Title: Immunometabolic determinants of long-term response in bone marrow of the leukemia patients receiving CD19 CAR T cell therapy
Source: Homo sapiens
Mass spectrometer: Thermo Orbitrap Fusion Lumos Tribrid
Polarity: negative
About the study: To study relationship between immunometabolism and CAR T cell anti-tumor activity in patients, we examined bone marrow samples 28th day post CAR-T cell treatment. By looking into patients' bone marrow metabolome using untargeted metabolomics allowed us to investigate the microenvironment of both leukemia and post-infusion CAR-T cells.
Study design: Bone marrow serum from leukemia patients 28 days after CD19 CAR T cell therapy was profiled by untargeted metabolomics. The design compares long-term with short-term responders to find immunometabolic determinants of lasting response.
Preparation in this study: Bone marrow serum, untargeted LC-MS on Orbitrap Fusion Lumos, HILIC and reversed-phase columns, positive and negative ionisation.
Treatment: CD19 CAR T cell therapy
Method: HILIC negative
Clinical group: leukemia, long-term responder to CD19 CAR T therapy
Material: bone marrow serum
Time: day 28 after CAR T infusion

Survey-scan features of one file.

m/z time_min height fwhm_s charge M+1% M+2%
257.9837 7.20 2.0e5 5 - - -
152.9958 7.20 1.8e5 4 - - -
228.0853 7.20 1.6e5 5 - - -
326.1458 7.21 4.1e5 5 1 11 -
255.0722 7.21 2.2e5 10 1 10 -
245.9837 7.21 2.0e5 4 - - -
285.9998 7.21 1.8e5 9 - - -
145.0506 7.21 8.1e4 10 - - -
90.0277 7.22 1.1e6 14 - - -
293.1759 7.22 5.4e5 6 1 21 -
311.1687 7.22 1.5e5 6 - - -
300.0573 7.22 1.1e5 8 - - -
309.1710 7.22 9.1e4 4 - - -
253.0565 7.22 7.3e4 8 - - -
88.0040 7.23 3.0e5 5 - - -
155.0018 7.23 2.3e5 20 - - -
268.0674 7.23 2.2e5 4 - - -
170.0071 7.23 2.1e5 5 - - -
217.0362 7.23 2.0e5 8 - - -
348.0156 7.23 1.9e5 5 1 18 -
183.0159 7.23 1.9e5 4 - - -
142.0509 7.23 1.8e5 4 - - -
236.1055 7.23 1.5e5 6 - - -
211.0586 7.23 1.4e5 10 - - -
320.9971 7.23 1.3e5 14 - - -
221.1546 7.23 1.3e5 6 - - -
147.0662 7.23 1.3e5 9 - - -
325.1844 7.23 1.3e5 5 - - -
97.0287 7.23 1.3e5 13 - - -
367.1054 7.23 1.2e5 5 - - -
294.1126 7.23 1.2e5 4 2 44 -
129.0193 7.23 1.1e5 11 - - -
99.0451 7.23 1.1e5 7 - - -
401.0759 7.23 9.6e4 5 - - -
282.1110 7.23 9.6e4 4 - - -
403.0004 7.23 9.2e4 6 - - -
299.0984 7.23 8.8e4 7 - - -
432.9537 7.23 7.8e4 4 1 40 -
299.0061 7.23 7.8e4 12 - - -
267.0721 7.23 7.4e4 6 - - -
293.0491 7.24 1.1e6 9 - - -
103.0036 7.24 6.3e5 4 - - -
72.9931 7.24 2.5e5 10 - - -
353.1025 7.24 2.4e5 4 1 18 -
94.9806 7.24 1.9e5 21 - - -
283.0671 7.24 9.9e4 4 - - -
383.0653 7.24 8.2e4 6 - - -
345.0159 7.24 8.0e4 4 - - -
242.1762 7.24 7.7e4 13 - - -
87.0088 7.25 1.2e6 9 1 4 -
85.0295 7.25 9.6e5 6 - - -
123.1157 7.25 8.5e5 5 - - -
119.0170 7.25 7.0e5 7 1 4 -
359.1197 7.25 6.7e5 5 - - -
149.0455 7.25 6.2e5 6 1 5 -
181.0716 7.25 5.8e5 6 1 6 -
95.0138 7.25 5.0e5 8 1 6 -
125.0243 7.25 3.9e5 4 1 8 -
83.0138 7.25 2.2e5 13 - - -
303.1792 7.25 1.7e5 2 - - -
107.0350 7.25 1.3e5 7 - - -
271.2331 7.26 1.1e6 2 - - -
263.1828 7.26 3.6e5 2 - - -
187.0976 7.26 1.2e5 7 - - -
171.0664 7.26 8.5e4 3 - - -
202.0486 7.27 4.1e5 3 - - -
205.1187 7.27 2.3e5 2 - - -
143.9913 7.27 1.2e5 3 - - -
534.1376 7.28 1.3e6 2 1 18 -
262.0697 7.28 1.1e6 3 1 13 -
96.0203 7.28 5.7e5 2 - - -
616.1413 7.28 5.0e5 2 - - -
284.0517 7.28 4.9e5 3 - - -
362.0811 7.28 3.4e5 3 - - -
114.0557 7.28 3.3e5 3 - - -
366.0548 7.28 2.9e5 3 - - -
444.0843 7.28 2.7e5 2 - - -
280.0776 7.28 2.5e5 3 - - -
698.1436 7.28 2.3e5 2 - - -
426.0761 7.28 1.4e5 2 - - -
526.0872 7.28 1.1e5 2 - - -
238.0558 7.29 2.6e5 2 - - -
179.0642 7.29 2.6e5 5 - - -
448.0579 7.29 1.7e5 3 - - -
276.9917 7.29 1.4e5 2 - - -
402.0618 7.29 1.2e5 3 - - -
156.0527 7.30 8.5e5 4 - - -
196.0591 7.30 7.4e5 3 - - -
442.0688 7.30 3.3e5 3 - - -
360.0655 7.30 2.8e5 3 - - -
524.0716 7.30 2.2e5 2 - - -
178.2961 7.31 1.2e6 2 - - -
114.0560 7.31 9.3e5 3 - - -
116.9725 7.31 6.0e5 8 - - -
144.0241 7.31 2.9e5 7 - - -
118.9696 7.31 2.1e5 8 - - -
185.0432 7.31 1.9e5 5 - - -
278.0622 7.31 1.7e5 3 - - -
335.0338 7.33 1.1e6 6 - - -
253.0306 7.33 8.0e5 6 - - -
304.9965 7.33 4.9e5 6 - - -
140.7868 7.33 4.2e5 9 - - -
499.0399 7.33 4.1e5 6 - - -
386.9879 7.33 4.0e5 5 - - -
362.9820 7.33 3.2e5 6 - - -
240.0807 7.33 3.0e5 12 - - -
280.9786 7.33 2.7e5 7 - - -
117.2572 7.33 1.8e5 6 - - -
76.2557 7.34 4.7e5 6 - - -
619.0213 7.34 2.7e5 5 - - -
581.0440 7.34 1.7e5 6 - - -
117.2596 7.34 1.7e5 7 - - -
444.9859 7.34 1.7e5 7 - - -
124.0016 7.34 1.6e5 8 - - -
455.0139 7.35 8.1e5 5 - - -
417.0371 7.35 8.1e5 6 - - -
70.3378 7.35 4.3e5 5 - - -
537.0168 7.35 4.2e5 5 - - -
82.0033 7.35 4.0e5 7 - - -
70.3390 7.35 2.2e5 6 - - -
79.4495 7.35 1.9e5 3 - - -
142.8332 7.35 1.8e5 9 - - -
79.4507 7.35 1.4e5 2 - - -
321.0803 7.36 1.4e6 9 1 12 -
155.0326 7.36 4.8e5 7 - - -
76.2571 7.36 4.6e5 6 - - -
96.7564 7.36 4.2e5 6 - - -
209.0043 7.36 3.6e5 7 - - -
96.7584 7.36 3.2e5 6 - - -
264.0351 7.36 2.9e5 2 - - -
319.0384 7.36 2.8e5 5 - - -
139.2351 7.36 2.5e5 8 - - -
72.0172 7.36 1.0e5 5 - - -
370.0167 7.37 9.2e5 2 - - -
288.0138 7.37 4.9e5 2 - - -
141.2473 7.37 3.2e5 7 - - -
401.0413 7.37 2.4e5 5 - - -
180.0595 7.38 1.1e6 13 1 23 -
452.0204 7.38 8.5e5 2 - - -
261.0591 7.38 6.8e5 10 - - -
79.9573 7.38 4.3e5 2 - - -
126.0031 7.38 3.0e5 3 - - -
99.0063 7.38 1.8e5 13 - - -
127.9964 7.38 1.2e5 5 - - -
238.0932 7.39 1.2e6 4 - - -
85.0295 7.39 7.0e5 6 - - -
153.0170 7.39 4.3e5 10 - - -
179.0608 7.39 2.4e5 4 - - -
343.0617 7.39 1.5e5 3 - - -
403.0835 7.40 4.0e5 9 - - -
144.0382 7.40 1.4e5 3 - - -
201.0380 7.41 2.6e5 10 - - -
221.0666 7.41 1.6e5 5 - - -
473.3304 7.41 1.0e5 5 - - -
116.0353 7.41 8.3e4 3 - - -
97.0295 7.41 7.9e4 2 - - -
293.0490 7.42 3.7e5 4 - - -
276.9918 7.42 1.7e5 5 - - -
304.1854 7.42 1.3e5 5 - - -
119.0170 7.43 7.2e5 3 - - -
130.0873 7.43 2.2e5 72 - - -
146.0456 7.43 1.7e5 2 - - -
123.1156 7.43 8.8e4 16 - - -
357.1091 7.43 1.2e5 4 - - -
129.0557 7.44 2.0e5 7 - - -
620.0548 7.44 1.9e5 3 - - -
358.9950 7.44 1.2e5 4 - - -
141.0380 7.44 1.1e5 7 - - -
702.0571 7.44 9.1e4 2 - - -
374.0446 7.45 8.3e5 3 1 13 15
292.0415 7.45 7.5e5 3 - - -
456.0480 7.45 7.3e5 3 1 15 13
538.0512 7.45 3.6e5 3 1 17 -
314.0237 7.45 1.2e5 3 - - -
308.0987 7.46 1.0e6 4 1 12 -
179.0382 7.46 6.7e5 4 - - -
279.0598 7.46 4.5e5 3 - - -
213.0129 7.46 1.8e5 2 - - -
143.9912 7.46 1.5e5 5 - - -
235.1215 7.46 1.2e5 4 - - -
303.6685 7.46 7.9e4 3 - - -
240.0489 7.46 7.2e4 3 - - -
294.0511 7.47 2.2e5 2 - - -
637.0549 7.47 7.5e4 3 - - -
143.0261 7.48 8.1e5 3 1 6 -
272.0690 7.48 3.1e5 2 - - -
391.0451 7.49 5.8e5 3 - - -
473.0482 7.49 3.5e5 3 - - -
119.0320 7.49 2.9e5 3 - - -
260.0234 7.49 1.9e5 4 - - -
390.0387 7.49 1.7e5 4 - - -
555.0516 7.49 1.5e5 2 - - -
221.0043 7.49 1.2e5 2 - - -
282.0054 7.50 8.5e4 3 - - -
101.0244 7.51 6.2e5 6 - - -
196.0614 7.51 2.8e5 10 - - -
223.0267 7.51 1.9e5 10 - - -
253.0929 7.51 1.6e5 3 - - -
178.2967 7.51 1.3e5 3 - - -
87.0089 7.53 4.0e5 3 - - -
94.9806 7.53 2.3e5 6 - - -
117.0013 7.53 1.0e5 20 - - -
141.0047 7.53 7.1e4 6 - - -
633.0366 7.54 5.0e5 4 - - -
715.0399 7.54 1.7e5 4 1 20 -
291.0075 7.54 1.4e5 5 - - -
358.9950 7.54 1.3e5 5 - - -
373.0106 7.54 1.2e5 5 - - -
440.9981 7.54 1.2e5 4 - - -
194.9886 7.55 1.1e6 6 1 4 -
143.9912 7.55 2.4e5 4 - - -
276.9916 7.55 1.9e5 5 - - -
430.0685 7.55 1.8e5 4 - - -
222.0303 7.55 1.6e5 7 - - -
177.0405 7.55 1.6e5 21 - - -
512.0718 7.55 1.3e5 3 - - -
187.0224 7.55 1.0e5 9 - - -
362.9819 7.55 9.1e4 5 - - -
352.2131 7.55 8.8e4 11 - - -
102.0560 7.56 8.8e5 4 1 5 -
184.0591 7.56 6.6e5 4 1 5 -
87.0087 7.56 4.4e5 4 - - -
348.0654 7.56 1.8e5 3 1 16 -
201.0200 7.56 1.5e5 9 - - -
235.1214 7.56 1.3e5 6 1 18 -
266.0622 7.56 1.0e5 3 - - -
282.1194 7.56 7.6e4 4 - - -
309.0420 7.59 1.2e6 2 - - -
203.0475 7.59 1.2e6 2 1 5 -
265.0780 7.59 1.0e6 2 - - -
389.0354 7.59 8.8e5 3 1 13 -
287.0601 7.59 7.0e5 2 - - -
105.0193 7.59 6.8e5 5 1 3 -
391.0451 7.59 4.3e5 2 - - -
102.0276 7.59 3.9e5 2 - - -
143.0261 7.59 3.8e5 2 - - -
473.0483 7.59 2.4e5 2 - - -
555.0512 7.59 1.2e5 2 - - -
472.0423 7.59 7.6e4 2 - - -
73.0294 7.60 7.6e5 31 - - -
215.0327 7.60 5.0e5 22 1 6 28
221.0043 7.60 4.1e5 3 - - -
120.0381 7.60 2.5e5 3 - - -
158.9391 7.60 1.6e5 18 - - -
187.0724 7.60 1.2e5 3 - - -
199.0224 7.60 1.2e5 3 - - -
99.0087 7.60 9.8e4 13 - - -
303.0075 7.61 2.8e5 3 - - -
283.0798 7.61 2.0e5 23 - - -
385.0107 7.61 1.7e5 2 - - -
467.0140 7.61 9.3e4 2 - - -
551.0329 7.62 6.4e5 11 - - -
87.0087 7.62 4.5e5 8 1 5 -
311.6660 7.62 4.2e5 3 2 36 -
323.0445 7.62 2.7e5 6 1 18 10
94.9806 7.62 2.5e5 8 - - -
633.0365 7.62 2.3e5 8 - - -
280.9974 7.62 2.0e5 8 - - -
222.0302 7.62 1.6e5 8 - - -
303.0339 7.62 1.1e5 5 - - -
373.0106 7.62 9.0e4 11 - - -
219.0151 7.62 8.3e4 16 - - -
101.0020 7.63 7.9e4 27 - - -
154.9962 7.64 8.3e4 22 - - -
143.9913 7.65 2.5e5 17 - - -
221.9512 7.66 1.6e5 3 - - -
303.9544 7.66 1.4e5 3 - - -
199.9693 7.67 3.1e5 3 - - -
261.0285 7.67 2.2e5 3 - - -
145.0505 7.68 1.1e5 3 - - -
167.0325 7.68 7.1e4 2 - - -
185.0568 7.69 6.7e5 4 1 8 -
207.0387 7.69 2.0e5 3 - - -
289.0419 7.69 1.5e5 4 - - -
267.0599 7.69 1.3e5 4 - - -
371.0449 7.69 1.2e5 8 1 16 -
139.1108 7.69 8.0e4 6 - - -
287.0521 7.71 5.2e5 3 1 11 -
111.0200 7.71 2.3e5 3 - - -
115.0513 7.71 2.2e5 4 - - -
197.0544 7.72 1.7e5 4 - - -
362.9820 7.76 8.4e4 19 - - -
201.1244 7.77 1.0e5 4 - - -
213.0171 7.77 1.0e5 14 - - -
116.9724 7.80 2.0e5 20 - - -
248.9604 7.83 1.6e5 19 - - -
197.9632 7.83 1.5e5 14 - - -
156.9909 7.85 8.7e4 62 - - -
314.9281 7.86 1.2e5 11 - - -
231.0486 7.86 1.1e5 5 - - -
174.0020 7.87 1.3e5 15 - - -
259.0128 7.87 7.3e4 6 - - -
146.9659 7.88 4.2e5 11 - - -
254.9610 7.89 2.4e5 15 - - -
358.9462 7.89 2.2e5 10 1 12 13
292.8915 7.89 1.6e5 10 - - -
440.9495 7.89 1.5e5 11 - - -
276.9429 7.89 1.3e5 10 - - -
256.9610 7.90 2.6e5 12 - - -
208.9346 7.90 1.6e5 8 - - -
250.9816 7.90 1.0e5 10 - - -
233.9242 7.90 9.4e4 12 - - -
236.9527 7.90 7.4e4 6 - - -
196.0728 7.91 1.5e5 5 - - -
149.0455 7.92 3.3e5 8 1 5 -
132.0666 7.94 1.5e5 4 - - -
135.0299 7.94 8.1e5 8 1 5 9
187.1088 7.94 8.1e5 3 1 8 -
212.0540 7.94 4.6e5 4 1 7 -
167.0132 7.94 3.6e5 6 - - -
131.0350 7.94 3.3e5 5 - - -
173.0091 7.94 3.3e5 4 - - -
129.0193 7.94 2.0e5 4 - - -
302.1222 7.94 1.8e5 4 1 12 -
466.1288 7.94 8.7e4 5 - - -
228.0854 7.94 7.1e4 4 - - -
208.0646 7.95 5.2e5 3 1 7 -
199.0700 7.95 5.0e5 4 1 6 3
128.0353 7.95 2.2e5 5 - - -
241.0807 7.95 1.9e5 4 - - -
268.1038 7.95 1.9e5 4 - - -
249.1457 7.95 1.5e5 3 - - -
226.0753 7.95 9.5e4 4 - - -
117.0013 7.95 9.3e4 5 - - -
266.0882 7.95 7.6e4 4 - - -
317.0209 7.96 1.0e6 3 1 13 -
121.0444 7.96 9.7e5 5 1 4 -
94.9806 7.96 7.1e5 6 - - -
179.0381 7.96 7.1e5 5 1 5 3
155.0018 7.96 5.6e5 43 - - -
256.9997 7.96 5.1e5 4 1 11 -
105.0193 7.96 3.9e5 6 - - -
117.0193 7.96 2.9e5 6 - - -
236.1055 7.96 1.6e5 6 1 12 -
221.1547 7.96 1.6e5 7 1 13 -
76.9700 7.96 1.5e5 6 - - -
184.0283 7.96 1.4e5 3 - - -
196.0615 7.96 1.4e5 5 - - -
145.0618 7.96 1.4e5 5 - - -
166.9838 7.96 1.4e5 5 - - -
245.9837 7.96 1.3e5 4 - - -
285.9998 7.96 1.2e5 6 - - -
120.0165 7.96 1.1e5 5 - - -
156.9975 7.96 1.1e5 14 - - -
118.0510 7.96 1.0e5 4 - - -
77.0546 7.96 9.1e4 5 - - -
147.0662 7.96 9.0e4 6 - - -
346.0474 7.96 9.0e4 3 - - -
334.0498 7.97 3.8e5 6 - - -
262.0055 7.97 2.9e5 4 - - -
363.0765 7.97 7.9e4 5 - - -
257.9837 7.97 7.8e4 4 - - -
196.9943 7.98 1.1e6 10 - - -
154.9474 7.98 8.0e5 11 - - -
167.0210 7.98 6.0e5 3 1 5 -
90.0277 7.98 4.2e5 290 - - -
221.0307 7.98 3.4e5 8 - - -
96.9762 7.98 3.3e5 16 - - -
173.9575 7.98 2.9e5 9 1 16 -
174.9542 7.98 2.8e5 13 - - -
232.9790 7.98 2.7e5 9 - - -
72.9931 7.98 2.5e5 74 - - -
252.0466 7.98 2.4e5 5 - - -
416.0531 7.98 2.1e5 6 - - -
165.0405 7.98 1.3e5 7 - - -
178.9838 7.98 1.2e5 8 - - -
198.9907 7.98 1.1e5 12 - - -
197.9939 7.98 1.0e5 10 - - -
155.9469 7.98 8.0e4 9 - - -
498.0564 7.98 7.9e4 3 - - -
405.0982 8.00 1.5e5 3 - - -
323.0951 8.00 1.0e5 3 - - -
487.1016 8.00 8.3e4 3 - - -
241.0919 8.01 5.0e5 4 1 9 -
130.0621 8.02 8.0e5 4 1 5 -
294.0684 8.02 3.6e5 4 1 9 -
376.0716 8.02 2.8e5 4 1 11 -
365.1168 8.02 2.6e5 3 - - -
186.0884 8.02 2.2e5 4 - - -
188.0208 8.02 2.0e5 4 - - -
436.1653 8.02 1.8e5 3 - - -
447.1203 8.02 1.4e5 3 - - -
242.0759 8.02 1.3e5 4 - - -
458.0751 8.02 1.2e5 4 - - -
215.0396 8.02 1.1e5 3 - - -
112.0516 8.02 9.9e4 5 - - -
194.9886 8.05 2.5e5 11 - - -
197.9632 8.06 8.2e4 6 - - -
387.0264 8.07 4.1e5 6 - - -
236.9528 8.07 1.4e5 8 - - -
440.9495 8.07 1.1e5 6 1 18 30
336.9643 8.07 1.0e5 6 - - -
358.9462 8.08 2.4e5 6 1 11 15
469.0297 8.08 1.1e5 6 - - -
334.9386 8.08 7.4e4 8 - - -
146.9659 8.09 2.9e5 7 - - -
276.9429 8.09 1.7e5 6 - - -
336.9099 8.09 1.0e5 6 1 17 -
418.9133 8.09 8.4e4 5 - - -
73.0297 8.10 5.8e5 2 - - -
